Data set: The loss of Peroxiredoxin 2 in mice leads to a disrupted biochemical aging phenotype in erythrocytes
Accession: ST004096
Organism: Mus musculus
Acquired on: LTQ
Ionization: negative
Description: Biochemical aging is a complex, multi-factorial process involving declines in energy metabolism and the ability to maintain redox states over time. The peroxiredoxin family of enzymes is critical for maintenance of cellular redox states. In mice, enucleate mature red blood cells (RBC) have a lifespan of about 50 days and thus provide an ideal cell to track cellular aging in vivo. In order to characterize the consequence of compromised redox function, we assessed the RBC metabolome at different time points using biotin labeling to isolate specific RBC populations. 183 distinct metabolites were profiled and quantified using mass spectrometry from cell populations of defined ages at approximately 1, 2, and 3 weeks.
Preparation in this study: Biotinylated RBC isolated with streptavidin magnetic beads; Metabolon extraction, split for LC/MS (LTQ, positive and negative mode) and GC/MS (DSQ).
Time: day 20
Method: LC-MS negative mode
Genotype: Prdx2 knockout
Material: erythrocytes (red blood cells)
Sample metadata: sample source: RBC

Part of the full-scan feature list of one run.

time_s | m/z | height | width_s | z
239 | 341.1 | 2.8e3 | 4 | -
239 | 250.2 | 2.8e3 | 6 | -
239 | 303.2 | 2.3e3 | 3 | -
239 | 223.1 | 2.2e3 | 10 | -
239 | 502.1 | 2.0e3 | 7 | -
239 | 406.8 | 1.7e3 | 2 | -
239 | 499.9 | 1.5e3 | 7 | -
239 | 441.5 | 1.7e3 | 6 | -
239 | 478.0 | 1.5e3 | 5 | -
239 | 300.6 | 2.0e3 | 2 | -
239 | 328.1 | 1.7e3 | 5 | -
239 | 518.9 | 1.7e3 | 4 | -
239 | 503.8 | 1.5e3 | 2 | -
239 | 398.7 | 1.4e3 | 7 | -
240 | 492.6 | 1.6e3 | 3 | -
240 | 294.4 | 1.4e3 | 7 | -
240 | 334.6 | 4.6e3 | 12 | -
240 | 327.0 | 3.6e3 | 3 | -
240 | 365.3 | 2.0e3 | 4 | -
240 | 126.2 | 1.8e3 | 12 | -
240 | 454.7 | 1.7e3 | 9 | -
240 | 530.6 | 1.6e3 | 9 | -
241 | 259.0 | 3.6e3 | 5 | -
241 | 272.6 | 3.6e3 | 4 | -
241 | 342.8 | 1.8e3 | 4 | -
241 | 363.4 | 1.8e3 | 2 | -
241 | 532.1 | 1.5e3 | 2 | -
241 | 562.2 | 1.4e3 | 5 | -
241 | 579.9 | 1.3e3 | 4 | -
241 | 534.7 | 1.3e3 | 4 | -
241 | 243.6 | 3.4e3 | 3 | -
241 | 328.7 | 3.2e3 | 2 | -
241 | 440.2 | 2.0e3 | 5 | -
241 | 518.1 | 1.8e3 | 7 | -
241 | 394.6 | 1.7e3 | 4 | -
241 | 450.3 | 1.7e3 | 9 | -
242 | 313.1 | 8.2e3 | 2 | -
242 | 215.2 | 6.0e3 | 2 | -
242 | 252.0 | 3.2e3 | 3 | -
242 | 504.5 | 2.1e3 | 5 | -
242 | 380.4 | 1.7e3 | 4 | -
242 | 544.9 | 1.7e3 | 2 | -
242 | 452.7 | 1.5e3 | 6 | 1
242 | 659.6 | 2.3e3 | 4 | -
242 | 260.1 | 2.1e3 | 3 | -
242 | 386.9 | 1.9e3 | 3 | -
242 | 392.3 | 1.9e3 | 4 | -
242 | 348.2 | 1.8e3 | 4 | -
242 | 506.6 | 1.8e3 | 5 | -
242 | 357.8 | 1.7e3 | 7 | -
242 | 498.2 | 1.6e3 | 3 | -
242 | 814.2 | 1.6e3 | 3 | -
242 | 556.5 | 1.4e3 | 6 | -
243 | 316.4 | 8.0e3 | 3 | -
243 | 417.0 | 5.0e3 | 2 | -
243 | 415.6 | 4.3e3 | 2 | -
243 | 674.3 | 4.3e3 | 3 | -
243 | 357.1 | 4.2e3 | 3 | -
243 | 268.3 | 3.8e3 | 5 | -
243 | 722.8 | 3.7e3 | 4 | -
243 | 503.2 | 3.5e3 | 4 | -
243 | 586.7 | 3.3e3 | 4 | -
243 | 463.5 | 3.0e3 | 2 | -
243 | 245.9 | 2.9e3 | 1 | -
243 | 663.4 | 2.6e3 | 3 | -
243 | 634.9 | 2.6e3 | 3 | -
243 | 574.3 | 2.5e3 | 2 | -
243 | 597.2 | 2.4e3 | 3 | -
243 | 344.6 | 2.4e3 | 4 | -
243 | 287.2 | 2.4e3 | 5 | -
243 | 621.4 | 2.4e3 | 3 | -
243 | 672.0 | 2.3e3 | 2 | -
243 | 564.0 | 2.3e3 | 3 | -
243 | 740.4 | 2.2e3 | 3 | -
243 | 853.6 | 2.1e3 | 2 | -
243 | 235.1 | 2.1e3 | 4 | -
243 | 494.4 | 2.0e3 | 3 | -
243 | 437.6 | 1.9e3 | 3 | -
243 | 596.1 | 1.9e3 | 5 | -
243 | 732.7 | 1.9e3 | 3 | -
243 | 536.2 | 1.6e3 | 3 | -
243 | 565.8 | 1.6e3 | 3 | -
243 | 509.7 | 1.5e3 | 3 | -
243 | 816.3 | 1.5e3 | 3 | -
243 | 446.5 | 1.4e3 | 4 | -
243 | 314.8 | 1.5e4 | 2 | -
243 | 253.1 | 1.2e4 | 3 | -
243 | 218.0 | 9.6e3 | 3 | -
243 | 587.7 | 9.0e3 | 2 | -
243 | 178.2 | 5.1e3 | 17 | -
243 | 326.7 | 3.6e3 | 3 | -
243 | 476.7 | 2.9e3 | 3 | -
243 | 424.4 | 2.8e3 | 2 | -
243 | 731.6 | 2.3e3 | 6 | -
243 | 635.7 | 1.8e3 | 3 | -
243 | 234.1 | 1.8e3 | 3 | -
243 | 779.6 | 1.8e3 | 3 | -
243 | 331.6 | 1.7e3 | 7 | -
243 | 325.3 | 1.7e3 | 5 | -
243 | 895.0 | 1.6e3 | 4 | -
243 | 426.6 | 1.6e3 | 4 | -
243 | 841.1 | 1.5e3 | 4 | -
243 | 272.1 | 1.4e3 | 2 | -
243 | 304.3 | 1.3e3 | 11 | -
243 | 639.2 | 3.1e3 | 2 | -
243 | 191.2 | 2.7e3 | 4 | -
243 | 402.0 | 2.3e3 | 4 | -
243 | 323.0 | 2.2e3 | 2 | -
243 | 413.7 | 2.0e3 | 5 | -
243 | 344.0 | 2.0e3 | 7 | -
243 | 294.1 | 1.9e3 | 10 | -
243 | 481.9 | 1.9e3 | 3 | -
243 | 706.7 | 1.8e3 | 3 | -
243 | 575.2 | 1.7e3 | 3 | -
243 | 433.8 | 1.7e3 | 3 | -
243 | 594.0 | 1.5e3 | 3 | -
243 | 728.3 | 1.5e3 | 4 | -
243 | 307.1 | 1.5e3 | 13 | -
243 | 566.3 | 1.4e3 | 3 | -
243 | 419.6 | 1.4e3 | 3 | -
243 | 353.6 | 1.4e3 | 3 | -
243 | 461.6 | 1.3e3 | 4 | -
244 | 270.4 | 5.2e3 | 3 | -
244 | 412.7 | 2.4e3 | 3 | -
244 | 216.2 | 2.2e3 | 9 | -
244 | 507.5 | 2.0e3 | 5 | -
244 | 386.0 | 1.9e3 | 5 | -
244 | 291.6 | 1.9e3 | 3 | -
244 | 486.4 | 1.8e3 | 4 | -
244 | 479.9 | 1.8e3 | 2 | -
244 | 263.1 | 1.7e3 | 5 | -
244 | 421.2 | 1.6e3 | 3 | -
244 | 692.9 | 1.5e3 | 3 | -
244 | 645.0 | 1.4e3 | 3 | -
244 | 612.9 | 1.4e3 | 4 | -
244 | 800.4 | 1.3e3 | 6 | -
244 | 512.2 | 1.3e3 | 2 | -
244 | 331.1 | 2.0e3 | 3 | -
244 | 481.2 | 2.0e3 | 2 | -
244 | 607.1 | 1.8e3 | 3 | -
244 | 680.1 | 1.7e3 | 4 | -
244 | 418.8 | 1.6e3 | 4 | -
244 | 324.3 | 1.5e3 | 8 | -
244 | 634.0 | 1.5e3 | 4 | -
245 | 301.8 | 5.8e3 | 4 | -
245 | 606.1 | 2.6e3 | 4 | -
245 | 626.2 | 2.3e3 | 6 | -
245 | 339.5 | 2.1e3 | 5 | -
245 | 367.4 | 1.9e3 | 4 | -
245 | 648.4 | 2.7e3 | 2 | -
245 | 110.2 | 1.9e3 | 7 | -
245 | 206.1 | 1.9e3 | 4 | -
245 | 661.0 | 1.5e3 | 1 | -
245 | 425.8 | 1.3e3 | 3 | -
246 | 604.2 | 1.5e4 | 5 | -
246 | 313.1 | 7.2e3 | 2 | 1
246 | 261.1 | 2.7e3 | 10 | -
246 | 321.9 | 1.6e3 | 3 | -
246 | 587.8 | 1.2e4 | 2 | 1
246 | 293.2 | 3.1e3 | 6 | -
246 | 327.1 | 3.1e3 | 5 | -
246 | 338.6 | 2.9e3 | 8 | -
246 | 274.9 | 2.7e3 | 3 | -
246 | 524.0 | 2.0e3 | 6 | -
246 | 731.3 | 1.6e3 | 3 | -
246 | 628.6 | 1.4e3 | 7 | -
246 | 664.4 | 3.4e3 | 3 | 1
246 | 468.6 | 1.9e3 | 2 | -
246 | 303.4 | 1.5e3 | 5 | -
246 | 609.4 | 1.5e3 | 2 | -
246 | 534.3 | 1.4e3 | 4 | -
247 | 613.5 | 1.7e3 | 4 | -
247 | 305.1 | 1.4e3 | 4 | -
247 | 517.1 | 1.4e3 | 7 | -
247 | 372.7 | 3.8e3 | 4 | -
247 | 296.3 | 1.9e3 | 5 | -
248 | 342.5 | 2.7e3 | 3 | -
248 | 386.7 | 1.4e3 | 12 | -
248 | 329.2 | 2.6e3 | 9 | -
248 | 363.5 | 2.0e3 | 4 | -
248 | 346.9 | 1.6e3 | 6 | -
248 | 513.9 | 1.5e3 | 5 | -
248 | 263.3 | 1.4e3 | 3 | -
248 | 367.7 | 1.4e3 | 5 | -
248 | 375.1 | 1.4e3 | 3 | -
249 | 434.5 | 2.5e3 | 3 | 1
249 | 261.4 | 2.4e3 | 3 | -
249 | 396.6 | 2.4e3 | 4 | -
249 | 362.5 | 2.0e3 | 4 | -
249 | 594.6 | 1.8e3 | 3 | -
249 | 266.4 | 1.7e3 | 3 | -
249 | 546.6 | 1.6e3 | 5 | -
249 | 583.7 | 1.5e3 | 6 | -
249 | 482.8 | 1.4e3 | 4 | -
249 | 280.5 | 3.7e3 | 7 | -
249 | 252.1 | 2.3e3 | 15 | -
249 | 461.7 | 1.9e3 | 5 | -
249 | 444.4 | 1.6e3 | 4 | -
249 | 592.3 | 1.4e3 | 6 | -
250 | 338.0 | 2.6e3 | 2 | -
250 | 561.5 | 1.9e3 | 5 | -
250 | 350.0 | 1.8e3 | 5 | -
250 | 610.0 | 1.7e3 | 2 | -
250 | 461.0 | 1.7e3 | 5 | -
250 | 345.2 | 1.6e3 | 6 | -
250 | 523.1 | 1.6e3 | 2 | -
250 | 446.8 | 1.5e3 | 5 | -
250 | 424.4 | 1.4e3 | 4 | -
250 | 544.4 | 1.3e3 | 1 | -
250 | 397.4 | 1.4e3 | 3 | -
250 | 637.1 | 1.3e3 | 2 | -
250 | 162.1 | 6.2e3 | 4 | -
250 | 371.3 | 2.3e3 | 5 | -
250 | 249.1 | 2.1e3 | 5 | -
250 | 542.0 | 1.9e3 | 4 | -
250 | 302.2 | 1.8e3 | 3 | -
250 | 398.8 | 1.8e3 | 12 | -
250 | 490.0 | 1.7e3 | 5 | -
250 | 340.5 | 1.6e3 | 14 | -
250 | 478.4 | 1.5e3 | 6 | -
251 | 343.0 | 2.8e3 | 7 | -
251 | 524.5 | 2.2e3 | 8 | -
251 | 353.2 | 1.8e3 | 9 | -
251 | 416.7 | 1.8e3 | 7 | -
251 | 553.5 | 1.5e3 | 4 | -
251 | 478.7 | 1.5e3 | 5 | -
251 | 397.8 | 1.4e3 | 6 | -
251 | 502.2 | 3.4e3 | 5 | -
251 | 484.7 | 2.0e3 | 5 | -
251 | 437.3 | 2.0e3 | 3 | -
251 | 354.7 | 1.7e3 | 9 | -
251 | 681.8 | 1.3e3 | 3 | -
252 | 338.9 | 2.7e3 | 4 | -
252 | 363.1 | 2.5e3 | 2 | -
252 | 370.5 | 2.2e3 | 8 | -
252 | 518.4 | 1.8e3 | 5 | -
252 | 429.9 | 1.7e3 | 10 | -
252 | 308.6 | 1.6e3 | 7 | -
252 | 522.5 | 1.4e3 | 5 | -
252 | 417.6 | 2.9e3 | 4 | -
252 | 174.2 | 2.6e3 | 7 | -
252 | 206.3 | 2.0e3 | 9 | -
252 | 222.1 | 1.9e3 | 5 | -
252 | 472.6 | 1.9e3 | 5 | -
252 | 345.8 | 1.7e3 | 4 | -
252 | 554.2 | 1.7e3 | 2 | -
252 | 540.7 | 1.5e3 | 5 | -
252 | 466.7 | 1.5e3 | 3 | -
252 | 533.7 | 1.4e3 | 10 | 1
252 | 521.6 | 1.3e3 | 3 | -
253 | 508.5 | 2.2e3 | 11 | -
253 | 344.8 | 1.9e3 | 10 | -
253 | 144.3 | 6.4e3 | 3 | -
253 | 300.5 | 2.9e3 | 4 | -
253 | 363.6 | 2.5e3 | 2 | -
253 | 338.4 | 2.0e3 | 6 | -
253 | 233.9 | 1.8e3 | 4 | -
253 | 459.5 | 1.8e3 | 8 | -
253 | 470.3 | 1.6e3 | 4 | -
253 | 425.9 | 1.5e3 | 3 | -
253 | 366.4 | 1.5e3 | 5 | -
253 | 551.0 | 1.3e3 | 6 | -
253 | 339.6 | 1.3e3 | 4 | -
253 | 481.4 | 1.3e3 | 5 | -
254 | 348.8 | 2.0e3 | 5 | -
254 | 479.7 | 1.8e3 | 4 | -
254 | 503.4 | 1.8e3 | 5 | -
254 | 288.2 | 1.6e3 | 4 | -
254 | 638.5 | 1.6e3 | 3 | -
254 | 485.8 | 1.4e3 | 5 | -
254 | 434.2 | 2.6e3 | 5 | -
254 | 456.6 | 2.5e3 | 5 | -
254 | 477.0 | 1.7e3 | 4 | -
254 | 367.3 | 1.6e3 | 5 | -
254 | 451.7 | 1.6e3 | 5 | -
254 | 620.6 | 1.4e3 | 9 | -
255 | 122.4 | 1.1e4 | 4 | -
255 | 400.9 | 3.2e3 | 15 | -
255 | 345.5 | 2.8e3 | 3 | 1
255 | 417.7 | 2.7e3 | 1 | -
255 | 598.3 | 1.5e3 | 3 | -
255 | 584.3 | 1.4e3 | 8 | -
255 | 568.6 | 1.4e3 | 3 | -
255 | 396.9 | 2.5e3 | 5 | -
255 | 439.9 | 2.1e3 | 6 | -
255 | 315.2 | 2.0e3 | 3 | -
255 | 359.1 | 1.7e3 | 2 | -
255 | 325.5 | 1.7e3 | 3 | -
255 | 376.5 | 1.6e3 | 5 | -
255 | 536.1 | 1.4e3 | 12 | -
255 | 660.2 | 1.4e3 | 2 | -
255 | 490.6 | 1.9e3 | 2 | -
255 | 523.6 | 1.7e3 | 4 | -
255 | 699.7 | 1.6e3 | 3 | -
256 | 328.7 | 3.8e3 | 6 | -
256 | 418.5 | 3.4e3 | 10 | 1
256 | 362.6 | 2.1e3 | 5 | -
256 | 273.2 | 1.7e3 | 6 | -
256 | 579.5 | 1.6e3 | 3 | -
256 | 529.6 | 1.4e3 | 6 | -
256 | 253.1 | 1.6e4 | 2 | -
256 | 266.4 | 2.2e3 | 5 | -
256 | 670.4 | 2.1e3 | 10 | -
256 | 384.8 | 1.8e3 | 11 | -
256 | 556.0 | 1.5e3 | 4 | -
256 | 326.3 | 1.4e3 | 4 | -
256 | 446.5 | 1.4e3 | 11 | -
257 | 333.8 | 3.7e3 | 4 | -
257 | 418.0 | 2.7e3 | 2 | -
257 | 287.1 | 2.0e3 | 5 | -
257 | 409.2 | 1.9e3 | 4 | -
257 | 315.7 | 1.8e3 | 4 | -
257 | 354.8 | 1.7e3 | 3 | -
257 | 594.4 | 1.6e3 | 5 | -
257 | 478.3 | 1.5e3 | 3 | -
257 | 394.6 | 1.5e3 | 3 | -
257 | 608.2 | 1.3e3 | 6 | -
257 | 363.1 | 2.7e3 | 5 | -
257 | 371.0 | 2.7e3 | 2 | -
257 | 480.1 | 2.5e3 | 3 | -
257 | 524.6 | 2.2e3 | 2 | -
257 | 441.5 | 2.0e3 | 3 | -
257 | 433.0 | 1.5e3 | 11 | -
257 | 706.1 | 1.5e3 | 7 | -
257 | 337.2 | 1.4e3 | 4 | -
258 | 476.5 | 1.9e3 | 9 | -
258 | 310.6 | 1.7e3 | 6 | -
258 | 344.0 | 1.6e3 | 3 | -
258 | 475.4 | 1.5e3 | 5 | -
258 | 455.6 | 1.4e3 | 5 | -
258 | 428.5 | 1.3e3 | 4 | -
258 | 329.6 | 3.3e3 | 7 | -
258 | 238.2 | 2.0e3 | 10 | -
258 | 526.2 | 1.6e3 | 4 | -
258 | 459.7 | 1.6e3 | 5 | -
258 | 395.7 | 1.5e3 | 21 | -
258 | 487.3 | 1.4e3 | 2 | -
258 | 341.4 | 1.4e3 | 6 | -
259 | 313.4 | 2.1e3 | 6 | -
259 | 246.0 | 1.9e3 | 9 | -
259 | 486.2 | 1.7e3 | 9 | -
259 | 378.6 | 1.5e3 | 7 | -
259 | 510.5 | 1.5e3 | 5 | -
259 | 778.1 | 1.4e3 | 2 | -
259 | 420.9 | 1.4e3 | 5 | -
259 | 127.1 | 5.5e3 | 6 | -
259 | 439.9 | 3.0e3 | 3 | -
259 | 417.1 | 2.5e3 | 9 | -
259 | 523.2 | 1.7e3 | 3 | -
259 | 382.9 | 1.7e3 | 2 | -
259 | 435.8 | 1.6e3 | 10 | -
259 | 413.1 | 1.4e3 | 8 | -
259 | 492.5 | 1.4e3 | 6 | -
260 | 477.7 | 2.5e3 | 8 | -
260 | 432.1 | 2.0e3 | 9 | -
260 | 452.8 | 1.6e3 | 5 | -
260 | 524.4 | 1.6e3 | 5 | -
260 | 416.1 | 4.2e3 | 3 | -
260 | 368.5 | 1.8e3 | 4 | -
260 | 565.2 | 1.6e3 | 6 | -
260 | 695.1 | 1.6e3 | 7 | -
260 | 414.1 | 1.5e3 | 7 | -
260 | 670.0 | 1.6e3 | 2 | -
261 | 122.3 | 1.3e4 | 6 | -
261 | 944.3 | 4.9e3 | 3 | 1
261 | 418.4 | 4.9e3 | 23 | 1
261 | 286.6 | 2.5e3 | 10 | -
261 | 373.6 | 2.3e3 | 5 | -
261 | 651.7 | 1.7e3 | 3 | -
261 | 618.1 | 1.6e3 | 4 | -
261 | 540.4 | 1.5e3 | 3 | -
261 | 261.2 | 6.8e3 | 2 | -
261 | 120.2 | 4.1e3 | 20 | -
261 | 326.9 | 3.5e3 | 7 | -
261 | 237.1 | 2.6e3 | 4 | -
261 | 325.2 | 2.1e3 | 8 | -
261 | 348.5 | 1.8e3 | 3 | -
262 | 327.2 | 3.5e3 | 7 | -
262 | 272.7 | 3.3e3 | 16 | -
262 | 548.4 | 2.3e3 | 3 | -
262 | 222.2 | 2.1e3 | 4 | -
262 | 342.5 | 1.5e3 | 8 | -
262 | 672.3 | 1.5e3 | 5 | -
262 | 656.1 | 1.4e3 | 7 | -
262 | 270.4 | 4.3e3 | 9 | -
262 | 399.1 | 3.7e3 | 2 | -
262 | 248.2 | 3.2e3 | 2 | -
262 | 618.8 | 3.2e3 | 3 | -
262 | 274.2 | 3.0e3 | 4 | -
262 | 534.2 | 2.7e3 | 2 | 1
262 | 300.4 | 2.7e3 | 5 | -
262 | 624.4 | 1.6e3 | 10 | 1
262 | 574.1 | 1.3e3 | 4 | -
262 | 466.0 | 1.3e3 | 5 | -
263 | 617.7 | 2.1e3 | 3 | -
263 | 396.2 | 2.1e3 | 6 | -
263 | 532.1 | 2.1e3 | 3 | -
263 | 418.7 | 2.0e3 | 7 | -
263 | 273.0 | 1.9e3 | 4 | -
263 | 372.2 | 1.7e3 | 6 | -
